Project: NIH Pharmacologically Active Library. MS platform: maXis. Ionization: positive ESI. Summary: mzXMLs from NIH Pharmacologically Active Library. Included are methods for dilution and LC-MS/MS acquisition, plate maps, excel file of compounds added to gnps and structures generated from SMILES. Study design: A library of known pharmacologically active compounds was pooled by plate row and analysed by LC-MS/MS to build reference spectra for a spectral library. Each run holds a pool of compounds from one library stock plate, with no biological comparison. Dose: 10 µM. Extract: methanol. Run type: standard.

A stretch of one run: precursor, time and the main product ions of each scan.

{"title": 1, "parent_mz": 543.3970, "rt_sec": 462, "mzs": [183.062,184.888,215.142,226.073,264.122,379.192,432.234,434.248,435.246,541.330], "intensities": [45,39,33,37,36,34,100,55,45,49]}

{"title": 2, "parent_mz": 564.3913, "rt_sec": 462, "mzs": [122.096,153.097,179.233,195.120,198.126,349.189,505.528,521.360,524.397,561.395], "intensities": [71,66,100,67,74,70,67,79,81,87]}

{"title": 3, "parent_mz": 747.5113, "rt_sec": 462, "mzs": [205.084,233.082,251.090,269.102,693.358,709.378,710.379,711.374,745.540,747.506], "intensities": [25,31,43,21,33,100,30,32,26,71]}

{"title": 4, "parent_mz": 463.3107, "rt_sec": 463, "mzs": [141.053,251.086,346.850,351.177,352.179,353.190,407.240,408.248,460.332,461.309], "intensities": [20,9,9,100,46,9,10,11,12,9]}

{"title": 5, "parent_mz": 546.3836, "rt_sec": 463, "mzs": [165.054,183.064,207.063,225.073,432.245,434.249,437.209,543.395,544.362,546.376], "intensities": [45,83,32,27,28,28,33,24,38,100]}

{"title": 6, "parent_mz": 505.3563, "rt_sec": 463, "mzs": [123.119,207.175,278.811,281.106,391.198,392.207,393.229,394.226,502.517,503.328], "intensities": [28,30,29,42,52,34,86,100,28,67]}

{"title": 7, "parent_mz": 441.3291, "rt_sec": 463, "mzs": [109.067,110.074,132.120,139.935,141.053,153.054,157.048,167.114,181.049,227.161], "intensities": [41,26,26,27,40,51,28,24,100,28]}

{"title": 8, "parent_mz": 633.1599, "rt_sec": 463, "mzs": [176.145,205.084,268.004,269.004,306.131,379.207,572.367,616.534,630.438,631.403], "intensities": [16,22,15,20,18,19,15,16,17,100]}

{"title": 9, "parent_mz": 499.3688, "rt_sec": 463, "mzs": [135.115,162.984,195.129,211.101,339.293,369.217,391.213,421.187,459.319,483.441], "intensities": [41,51,51,51,43,65,47,46,100,45]}

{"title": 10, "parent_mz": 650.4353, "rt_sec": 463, "mzs": [219.100,284.151,344.170,456.295,478.286,568.416,569.425,590.401,627.474,647.437], "intensities": [51,65,51,52,58,100,74,83,53,51]}

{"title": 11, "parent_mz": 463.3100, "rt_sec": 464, "mzs": [121.095,141.056,149.144,184.888,207.035,293.173,343.180,352.181,353.189,463.307], "intensities": [20,84,21,21,21,32,22,36,27,100]}

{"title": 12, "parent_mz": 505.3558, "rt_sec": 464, "mzs": [129.990,218.131,229.100,279.077,287.991,391.205,393.224,446.232,502.437,503.334], "intensities": [42,34,37,83,33,71,100,43,49,89]}

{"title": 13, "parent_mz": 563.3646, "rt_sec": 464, "mzs": [151.075,155.074,161.059,197.081,198.083,392.216,503.339,560.301,561.394,563.359], "intensities": [24,29,29,46,38,54,46,21,34,100]}

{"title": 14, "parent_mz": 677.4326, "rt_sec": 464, "mzs": [233.082,279.089,505.278,506.301,551.300,589.432,607.388,617.409,618.403,677.431], "intensities": [36,66,64,30,34,43,35,38,35,100]}

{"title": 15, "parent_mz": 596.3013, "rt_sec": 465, "mzs": [140.022,143.108,175.111,339.147,340.233,341.202,441.226,481.284,497.288,528.156], "intensities": [30,35,38,30,30,35,39,32,100,31]}

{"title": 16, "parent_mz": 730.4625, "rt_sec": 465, "mzs": [255.151,260.167,282.150,300.162,301.163,306.173,346.161,670.428,728.504,730.453], "intensities": [29,30,30,33,29,43,35,41,65,100]}

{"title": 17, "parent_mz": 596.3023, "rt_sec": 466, "mzs": [212.140,233.088,269.201,289.157,339.927,487.277,497.277,586.833,594.451,596.295], "intensities": [10,17,18,10,13,15,25,11,11,100]}

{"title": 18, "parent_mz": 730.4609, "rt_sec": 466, "mzs": [254.153,260.162,300.159,346.162,498.282,560.320,670.429,672.440,686.429,728.492], "intensities": [66,49,100,93,53,42,45,60,47,79]}

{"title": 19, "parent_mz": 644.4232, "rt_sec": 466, "mzs": [201.121,234.149,278.134,320.147,472.271,474.273,528.339,584.391,585.397,586.408], "intensities": [57,86,43,98,48,62,48,100,53,57]}

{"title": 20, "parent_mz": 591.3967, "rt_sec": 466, "mzs": [209.145,222.105,281.956,349.334,367.127,478.272,479.263,480.260,589.419,591.394], "intensities": [17,19,18,15,18,18,29,29,15,100]}

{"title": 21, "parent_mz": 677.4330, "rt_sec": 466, "mzs": [393.164,453.174,496.285,565.315,589.391,617.404,618.415,674.390,674.451,675.463], "intensities": [96,64,58,65,54,98,85,65,90,100]}

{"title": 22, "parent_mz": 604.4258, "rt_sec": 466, "mzs": [135.043,153.058,185.894,260.138,279.136,282.087,328.189,505.358,537.310,601.567], "intensities": [81,98,98,88,88,91,98,88,100,88]}

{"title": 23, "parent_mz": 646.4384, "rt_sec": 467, "mzs": [200.148,205.085,234.149,284.130,320.152,422.177,584.390,585.395,587.407,644.415], "intensities": [40,37,52,34,41,37,43,54,38,100]}

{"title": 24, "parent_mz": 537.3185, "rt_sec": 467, "mzs": [135.113,181.133,197.975,200.244,208.133,236.130,253.158,257.094,306.825,431.365], "intensities": [88,79,77,88,79,94,77,85,87,100]}

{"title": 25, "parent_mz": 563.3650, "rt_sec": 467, "mzs": [179.071,197.082,391.196,448.264,449.267,451.235,503.348,560.393,561.392,563.363], "intensities": [53,52,29,25,23,41,25,33,41,100]}

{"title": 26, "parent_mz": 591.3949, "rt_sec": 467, "mzs": [158.966,184.881,262.148,289.905,292.919,449.086,479.259,480.268,583.852,589.399], "intensities": [45,69,43,48,42,44,100,55,40,45]}

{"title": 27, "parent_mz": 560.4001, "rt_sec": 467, "mzs": [151.074,179.071,181.123,197.077,236.121,336.146,391.201,448.271,558.375,560.392], "intensities": [29,68,29,70,41,48,43,80,51,100]}

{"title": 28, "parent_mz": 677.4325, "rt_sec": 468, "mzs": [97.061,303.172,315.058,465.518,505.272,506.271,547.274,617.403,674.493,677.425], "intensities": [23,19,24,21,21,21,21,51,18,100]}

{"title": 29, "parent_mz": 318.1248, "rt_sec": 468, "mzs": [114.014,119.087,154.016,197.082,214.034,245.067,259.048,260.060,262.061,286.078], "intensities": [33,32,73,85,46,32,30,69,100,30]}

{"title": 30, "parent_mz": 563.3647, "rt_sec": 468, "mzs": [133.065,151.076,161.060,179.070,197.081,239.091,503.334,560.398,561.391,563.357], "intensities": [46,65,32,100,100,28,34,37,40,62]}

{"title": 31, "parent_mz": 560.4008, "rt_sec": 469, "mzs": [133.066,151.076,179.071,197.080,236.127,239.089,448.264,451.229,503.330,558.377], "intensities": [44,59,100,95,24,28,69,25,40,85]}

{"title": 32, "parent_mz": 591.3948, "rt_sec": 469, "mzs": [207.095,302.829,349.121,367.133,461.250,479.261,480.266,535.307,588.384,589.404], "intensities": [22,20,24,37,21,100,68,25,23,23]}

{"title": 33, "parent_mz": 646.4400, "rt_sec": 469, "mzs": [201.126,205.082,262.148,278.142,280.154,472.268,584.391,585.393,586.409,644.409], "intensities": [28,42,48,35,53,27,55,28,57,100]}

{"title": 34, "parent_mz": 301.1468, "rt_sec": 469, "mzs": [91.057,116.052,119.076,158.072,183.106,184.896,188.071,198.134,211.147,240.184], "intensities": [100,95,61,71,71,55,57,72,64,55]}

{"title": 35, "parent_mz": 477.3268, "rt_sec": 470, "mzs": [125.060,136.010,153.055,154.056,171.067,193.053,253.064,365.194,366.196,475.323], "intensities": [5,4,100,19,8,11,11,52,22,5]}

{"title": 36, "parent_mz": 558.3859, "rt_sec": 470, "mzs": [181.124,197.078,208.132,236.130,446.252,447.252,448.266,449.280,498.348,500.362], "intensities": [26,17,15,28,100,33,67,16,16,15]}

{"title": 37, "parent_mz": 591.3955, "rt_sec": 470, "mzs": [245.164,367.135,368.151,479.260,480.253,481.255,482.299,535.310,588.390,589.436], "intensities": [19,19,29,100,26,31,18,22,29,37]}

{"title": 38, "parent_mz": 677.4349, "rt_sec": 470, "mzs": [233.076,399.143,477.311,505.276,506.277,565.294,617.406,618.400,675.465,675.498], "intensities": [33,33,27,100,54,29,84,43,42,46]}

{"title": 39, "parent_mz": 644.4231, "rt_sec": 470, "mzs": [223.095,262.147,280.152,414.263,477.318,534.294,586.410,587.411,642.416,644.415], "intensities": [62,55,71,77,98,57,100,52,55,90]}

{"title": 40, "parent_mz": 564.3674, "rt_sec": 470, "mzs": [133.064,153.089,179.071,197.080,199.100,239.089,451.231,503.330,561.395,564.361], "intensities": [24,27,100,39,29,27,33,62,37,30]}

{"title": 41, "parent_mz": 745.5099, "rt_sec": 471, "mzs": [205.085,233.076,249.165,251.098,576.356,664.490,684.456,685.477,686.468,745.504], "intensities": [28,27,24,31,32,30,27,100,33,55]}

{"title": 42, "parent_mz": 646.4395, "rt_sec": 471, "mzs": [216.139,234.149,244.132,262.144,280.153,414.262,474.284,534.300,586.406,587.411], "intensities": [61,47,43,42,58,39,54,43,100,74]}

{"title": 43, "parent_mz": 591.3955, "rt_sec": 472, "mzs": [349.125,367.132,405.178,461.254,479.262,480.263,517.315,518.311,589.409,591.387], "intensities": [6,8,5,5,49,9,9,5,6,100]}

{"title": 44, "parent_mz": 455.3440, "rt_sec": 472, "mzs": [87.926,133.082,135.048,149.061,153.056,153.100,154.057,155.062,166.101,230.149], "intensities": [6,6,8,6,100,8,12,11,7,7]}

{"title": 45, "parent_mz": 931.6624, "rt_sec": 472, "mzs": [153.056,365.195,366.188,477.318,478.321,479.329,870.547,870.593,928.624,929.616], "intensities": [12,14,5,100,39,8,5,5,7,10]}

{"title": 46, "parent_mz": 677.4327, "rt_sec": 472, "mzs": [207.103,233.084,279.088,393.157,505.278,506.278,551.325,617.401,618.411,675.465], "intensities": [39,49,46,55,100,66,38,95,82,78]}

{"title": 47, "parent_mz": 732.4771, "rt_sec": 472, "mzs": [200.143,260.166,304.150,306.177,324.179,500.291,560.322,612.420,672.445,730.445], "intensities": [49,42,44,78,49,55,53,57,100,39]}

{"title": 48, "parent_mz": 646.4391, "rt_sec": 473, "mzs": [189.127,234.148,262.145,302.134,414.255,474.277,526.385,586.404,587.407,644.413], "intensities": [44,47,67,41,53,41,36,100,44,36]}

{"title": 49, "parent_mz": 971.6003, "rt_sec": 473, "mzs": [259.166,369.204,477.315,478.332,637.342,896.528,897.512,898.521,938.584,939.576], "intensities": [26,35,34,38,24,24,100,63,39,42]}

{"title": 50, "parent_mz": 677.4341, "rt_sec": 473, "mzs": [233.082,279.082,393.156,477.322,505.274,552.331,607.380,617.387,617.414,675.462], "intensities": [42,35,55,54,63,31,40,50,100,64]}

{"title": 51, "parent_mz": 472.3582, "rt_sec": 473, "mzs": [107.049,125.059,135.045,136.046,153.055,154.056,171.065,172.068,305.177,360.211], "intensities": [23,42,27,7,100,12,29,12,6,12]}

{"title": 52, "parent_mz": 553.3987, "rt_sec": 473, "mzs": [162.128,190.122,208.135,218.110,234.110,236.126,254.138,313.185,391.276,550.631], "intensities": [41,54,73,42,36,100,55,44,32,41]}

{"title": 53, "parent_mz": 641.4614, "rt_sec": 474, "mzs": [153.055,234.150,317.185,335.196,365.198,477.317,478.321,479.313,584.393,586.410], "intensities": [25,13,17,22,16,100,20,16,14,16]}

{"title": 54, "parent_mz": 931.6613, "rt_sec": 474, "mzs": [153.055,171.065,365.193,417.296,477.319,478.321,479.325], "intensities": [12,9,7,3,100,25,5]}

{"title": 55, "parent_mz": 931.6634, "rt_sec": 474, "mzs": [153.056,171.067,365.193,417.298,477.318,478.321,479.325], "intensities": [15,6,9,5,100,30,10]}

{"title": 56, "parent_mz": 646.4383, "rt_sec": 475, "mzs": [133.057,159.082,188.146,189.126,234.150,584.397,586.401,587.394,644.407,646.432], "intensities": [27,27,28,29,28,27,34,32,28,100]}

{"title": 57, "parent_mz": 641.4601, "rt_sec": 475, "mzs": [153.055,289.188,293.173,317.185,318.182,417.295,469.300,477.316,478.321,641.451], "intensities": [14,19,32,27,20,16,14,100,18,23]}

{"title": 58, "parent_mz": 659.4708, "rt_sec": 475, "mzs": [223.143,269.147,333.144,335.271,357.256,381.274,417.266,547.327,599.437,600.437], "intensities": [83,70,74,58,59,61,81,100,82,82]}

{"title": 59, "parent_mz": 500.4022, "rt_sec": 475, "mzs": [121.065,135.103,184.887,286.213,304.056,333.147,366.149,396.290,497.391,498.504], "intensities": [67,76,56,91,57,55,76,71,61,100]}

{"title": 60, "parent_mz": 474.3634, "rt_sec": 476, "mzs": [135.044,153.055,171.065,184.892,250.107,305.173,362.230,363.233,365.194,417.297], "intensities": [12,78,63,12,10,20,100,28,64,29]}

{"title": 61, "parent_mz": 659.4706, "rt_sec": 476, "mzs": [184.887,223.143,269.148,333.145,334.126,353.204,417.268,465.333,547.329,599.438], "intensities": [23,45,77,43,33,52,29,32,34,100]}

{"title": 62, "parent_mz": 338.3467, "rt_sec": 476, "mzs": [95.093,97.100,130.080,130.123,149.139,193.060,212.053,256.262,257.266,294.311], "intensities": [19,28,17,18,27,20,25,100,27,19]}

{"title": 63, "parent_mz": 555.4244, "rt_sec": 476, "mzs": [190.122,234.111,236.128,279.160,331.158,391.279,392.286,393.294,443.291,498.351], "intensities": [17,21,17,12,12,100,20,15,11,19]}

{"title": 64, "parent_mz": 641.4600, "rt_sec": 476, "mzs": [153.053,260.127,269.155,317.187,365.193,417.300,477.317,478.318,639.432,641.456], "intensities": [21,14,16,29,16,14,100,47,16,52]}

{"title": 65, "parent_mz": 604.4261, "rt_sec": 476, "mzs": [101.060,228.152,232.095,238.113,391.199,502.349,503.270,503.342,504.341,604.417], "intensities": [28,18,18,19,34,34,16,28,21,100]}

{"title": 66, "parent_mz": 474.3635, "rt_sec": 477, "mzs": [97.027,171.065,249.063,250.105,360.218,361.191,362.229,363.235,364.235,365.191], "intensities": [13,30,41,12,14,20,100,36,11,11]}

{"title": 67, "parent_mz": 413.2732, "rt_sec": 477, "mzs": [119.082,141.128,145.104,164.157,171.004,189.012,301.139,302.141,319.137,413.271], "intensities": [29,28,30,28,64,97,100,61,28,56]}

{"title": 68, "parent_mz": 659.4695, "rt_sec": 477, "mzs": [218.157,223.140,225.077,228.137,246.150,353.205,465.331,487.301,598.405,599.440], "intensities": [58,75,64,67,63,100,58,58,90,79]}

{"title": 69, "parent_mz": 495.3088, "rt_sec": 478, "mzs": [109.074,116.054,269.143,282.003,292.773,299.678,366.217,379.371,428.171,493.363], "intensities": [63,64,63,64,66,92,66,64,63,100]}

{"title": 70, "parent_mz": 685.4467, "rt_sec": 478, "mzs": [135.954,208.104,213.182,243.086,258.148,295.175,477.322,683.195,683.426,685.438], "intensities": [16,20,16,18,24,16,22,14,32,100]}

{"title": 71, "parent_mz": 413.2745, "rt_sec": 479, "mzs": [116.961,123.119,171.007,189.015,190.023,190.788,219.995,275.923,301.142,302.147], "intensities": [8,8,28,74,11,9,9,9,100,20]}

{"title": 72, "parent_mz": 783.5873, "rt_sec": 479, "mzs": [189.014,281.174,301.141,302.143,391.280,393.298,394.300,395.301,413.266,414.268], "intensities": [4,4,9,3,8,100,22,5,66,17]}

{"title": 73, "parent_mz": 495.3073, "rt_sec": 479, "mzs": [112.048,127.117,206.971,214.985,226.969,232.104,322.267,370.446,381.270,453.323], "intensities": [65,70,57,62,69,60,65,60,100,58]}

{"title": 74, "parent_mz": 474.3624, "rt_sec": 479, "mzs": [97.030,153.052,171.066,249.068,250.069,305.126,305.157,360.213,361.187,365.195], "intensities": [40,66,44,78,51,91,44,45,100,63]}

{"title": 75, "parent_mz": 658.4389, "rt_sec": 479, "mzs": [228.138,246.149,274.145,292.154,310.162,426.258,486.281,546.302,598.406,599.405], "intensities": [34,72,91,100,34,37,64,39,70,46]}

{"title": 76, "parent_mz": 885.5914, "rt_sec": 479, "mzs": [383.284,413.264,414.274,493.380,495.298,495.416,496.300,497.309,658.435,883.586], "intensities": [11,57,13,26,100,13,36,20,13,12]}

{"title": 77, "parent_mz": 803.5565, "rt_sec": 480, "mzs": [171.009,189.019,301.140,302.144,413.266,414.269,415.271], "intensities": [4,10,18,5,100,32,6]}

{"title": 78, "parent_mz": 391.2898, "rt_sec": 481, "mzs": [121.029,135.115,148.985,149.024,150.031,198.129,217.170,226.121,279.158,280.157], "intensities": [11,7,9,100,15,9,7,7,33,10]}

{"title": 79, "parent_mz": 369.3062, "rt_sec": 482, "mzs": [61.978,77.956,99.044,127.038,128.039,142.156,145.050,184.042,352.230,353.307], "intensities": [8,8,93,100,21,7,13,9,9,8]}

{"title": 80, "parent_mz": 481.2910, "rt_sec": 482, "mzs": [148.113,167.106,195.112,210.202,229.152,277.161,349.175,350.145,479.013,481.284], "intensities": [3,2,2,3,2,2,4,2,3,100]}

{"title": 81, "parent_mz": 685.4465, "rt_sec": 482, "mzs": [133.078,167.057,208.101,225.193,227.137,228.149,228.193,387.962,390.479,683.409], "intensities": [58,57,62,57,73,85,100,57,61,64]}

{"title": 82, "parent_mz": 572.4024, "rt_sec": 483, "mzs": [175.112,202.123,220.133,248.127,266.139,288.118,348.142,400.245,460.263,512.367], "intensities": [24,65,29,100,45,26,19,66,92,51]}

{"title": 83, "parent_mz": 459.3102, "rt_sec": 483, "mzs": [95.050,141.011,147.117,159.020,235.052,236.055,291.115,292.118,347.177,348.180], "intensities": [4,5,8,4,100,16,90,16,58,16]}

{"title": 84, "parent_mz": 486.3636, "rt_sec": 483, "mzs": [152.106,163.103,244.091,262.107,374.229,375.236,376.236,483.290,483.342,484.290], "intensities": [4,4,4,18,100,28,6,18,6,13]}

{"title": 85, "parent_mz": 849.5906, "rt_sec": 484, "mzs": [114.976,280.153,359.018,391.279,391.920,392.288,481.283,482.286,846.599,847.611], "intensities": [12,12,22,100,11,56,50,37,20,12]}

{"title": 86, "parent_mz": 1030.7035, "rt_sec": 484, "mzs": [248.127,266.137,400.245,460.265,512.372,513.379,572.390,573.404,574.413,577.366], "intensities": [24,17,9,21,15,6,100,74,17,6]}

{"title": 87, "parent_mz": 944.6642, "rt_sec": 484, "mzs": [374.228,375.230,481.284,482.287,483.290,486.355,487.358,488.359], "intensities": [16,4,27,22,9,100,31,8]}

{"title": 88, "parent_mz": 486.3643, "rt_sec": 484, "mzs": [244.094,262.105,263.109,265.062,374.231,375.233,376.235,377.190,378.232,483.292], "intensities": [4,30,4,4,100,31,6,4,3,9]}

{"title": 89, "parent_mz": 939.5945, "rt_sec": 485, "mzs": [481.284,482.287,483.287,486.355,487.365], "intensities": [100,31,3,39,5]}

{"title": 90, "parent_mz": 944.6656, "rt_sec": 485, "mzs": [374.228,375.233,481.279,482.287,483.289,486.355,487.358,488.363], "intensities": [15,4,13,12,5,100,31,12]}

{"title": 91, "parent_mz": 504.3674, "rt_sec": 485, "mzs": [252.867,265.063,266.067,291.115,321.122,324.335,347.178,377.191,378.194,501.422], "intensities": [41,52,61,91,93,47,78,100,57,48]}

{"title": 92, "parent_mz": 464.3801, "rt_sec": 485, "mzs": [121.100,148.111,149.090,166.128,167.108,176.109,194.116,208.035,222.113,363.207], "intensities": [36,89,47,59,52,100,56,36,60,36]}

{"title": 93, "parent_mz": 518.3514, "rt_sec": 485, "mzs": [95.085,107.969,235.048,236.057,291.116,347.178,348.184,403.248,481.285,516.440], "intensities": [12,11,55,14,16,32,18,19,100,17]}

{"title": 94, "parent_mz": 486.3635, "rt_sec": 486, "mzs": [147.118,262.106,265.061,292.770,302.846,321.123,374.230,375.237,377.187,486.358], "intensities": [8,22,21,8,8,14,67,47,9,100]}

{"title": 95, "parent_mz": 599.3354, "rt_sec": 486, "mzs": [158.964,200.092,226.948,227.182,279.186,402.308,489.323,596.195,597.343,599.328], "intensities": [4,4,4,5,4,4,4,5,4,100]}

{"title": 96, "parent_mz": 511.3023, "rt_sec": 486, "mzs": [138.097,146.089,156.966,161.119,180.100,224.040,287.173,392.295,463.015,509.360], "intensities": [91,85,91,91,88,78,100,88,86,86]}

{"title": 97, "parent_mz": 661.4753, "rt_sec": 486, "mzs": [161.062,189.057,223.145,225.073,489.314,547.344,599.441,601.446,658.502,659.454], "intensities": [36,32,26,100,33,31,35,54,27,38]}

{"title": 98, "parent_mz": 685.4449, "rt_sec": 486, "mzs": [107.968,143.811,184.888,355.068,465.226,514.288,570.822,637.188,639.874,683.428], "intensities": [75,78,90,96,87,86,97,80,86,100]}

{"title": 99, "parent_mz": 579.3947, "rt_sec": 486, "mzs": [151.031,162.857,213.058,217.206,238.909,411.185,465.227,465.287,535.324,577.369], "intensities": [42,41,39,46,39,38,100,38,43,65]}

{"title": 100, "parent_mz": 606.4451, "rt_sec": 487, "mzs": [189.125,217.120,235.133,258.147,259.148,276.160,277.162,322.165,336.183,364.171], "intensities": [32,78,40,60,26,100,34,53,33,26]}

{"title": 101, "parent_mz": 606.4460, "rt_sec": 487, "mzs": [217.122,218.127,235.133,258.149,276.159,277.163,322.167,336.178,434.283,606.444], "intensities": [43,27,28,48,100,37,43,52,54,34]}

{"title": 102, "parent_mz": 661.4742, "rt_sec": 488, "mzs": [207.066,223.146,225.076,334.128,354.206,489.320,599.440,601.439,658.504,659.461], "intensities": [34,29,50,21,25,30,32,25,23,100]}

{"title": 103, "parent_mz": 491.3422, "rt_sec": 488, "mzs": [113.076,142.998,222.892,226.951,249.169,304.150,318.794,378.720,379.210,382.108], "intensities": [34,37,39,35,34,35,35,39,100,42]}

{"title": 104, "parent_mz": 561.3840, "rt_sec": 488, "mzs": [147.118,237.113,241.305,282.053,297.254,339.880,384.243,393.166,559.444,559.483], "intensities": [78,100,82,84,78,78,78,85,82,91]}

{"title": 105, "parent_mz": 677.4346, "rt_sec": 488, "mzs": [189.092,205.087,243.073,279.084,297.101,298.102,561.339,617.400,618.405,677.426], "intensities": [13,20,14,24,13,16,21,36,23,100]}

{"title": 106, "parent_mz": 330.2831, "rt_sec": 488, "mzs": [173.000,216.136,230.150,253.913,300.231,301.236,314.246,315.254,316.259,330.279], "intensities": [9,15,17,8,17,9,100,45,16,94]}

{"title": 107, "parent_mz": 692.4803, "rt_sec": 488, "mzs": [211.062,228.085,284.155,419.236,468.230,520.320,580.337,632.443,633.446,692.476], "intensities": [27,31,30,30,27,35,38,100,54,95]}

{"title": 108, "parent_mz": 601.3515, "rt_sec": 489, "mzs": [235.137,238.184,279.183,281.098,285.174,348.275,409.215,443.897,513.444,599.323], "intensities": [42,36,37,35,38,36,38,38,36,100]}

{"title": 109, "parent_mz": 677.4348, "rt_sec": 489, "mzs": [187.074,205.083,207.103,221.081,233.086,279.086,321.315,338.338,505.276,617.404], "intensities": [27,30,40,33,53,98,35,100,35,63]}

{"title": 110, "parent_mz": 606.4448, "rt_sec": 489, "mzs": [190.124,217.125,258.150,259.151,276.160,322.163,336.180,434.291,494.315,603.345], "intensities": [55,39,100,43,96,41,50,40,60,92]}

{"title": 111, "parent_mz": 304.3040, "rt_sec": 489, "mzs": [50.063,106.069,162.096,193.963,212.237,222.966,235.143,239.944,294.017,301.874], "intensities": [15,13,13,14,100,25,14,14,13,20]}

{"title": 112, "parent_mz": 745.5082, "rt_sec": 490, "mzs": [205.087,249.158,318.175,333.224,379.221,491.342,492.343,663.507,685.473,687.495], "intensities": [49,64,30,40,55,38,29,34,100,36]}

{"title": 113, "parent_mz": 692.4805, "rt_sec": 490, "mzs": [182.082,200.083,234.801,357.321,360.324,479.286,505.295,689.500,690.513,692.475], "intensities": [37,35,36,35,69,37,41,73,37,100]}

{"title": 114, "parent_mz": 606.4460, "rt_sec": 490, "mzs": [98.985,190.125,217.123,235.132,258.150,276.160,304.153,322.166,434.289,494.308], "intensities": [36,38,30,32,58,100,30,73,39,72]}

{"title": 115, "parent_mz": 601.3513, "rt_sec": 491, "mzs": [169.178,204.178,233.197,258.146,329.092,421.252,481.544,599.303,599.344,601.349], "intensities": [44,42,42,43,41,44,41,50,52,100]}

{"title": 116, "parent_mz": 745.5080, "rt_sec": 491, "mzs": [249.155,318.173,379.221,380.226,491.346,663.492,664.501,685.475,686.483,745.501], "intensities": [32,33,56,33,39,29,30,67,32,100]}

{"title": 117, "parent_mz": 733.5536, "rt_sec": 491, "mzs": [158.967,182.967,276.192,300.161,304.185,305.972,339.154,527.273,669.145,733.543], "intensities": [9,10,10,9,9,10,9,10,10,100]}

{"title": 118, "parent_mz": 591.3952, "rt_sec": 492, "mzs": [149.057,165.052,193.048,285.128,479.259,480.254,480.286,481.284,531.361,589.405], "intensities": [23,27,62,27,100,39,25,23,40,43]}
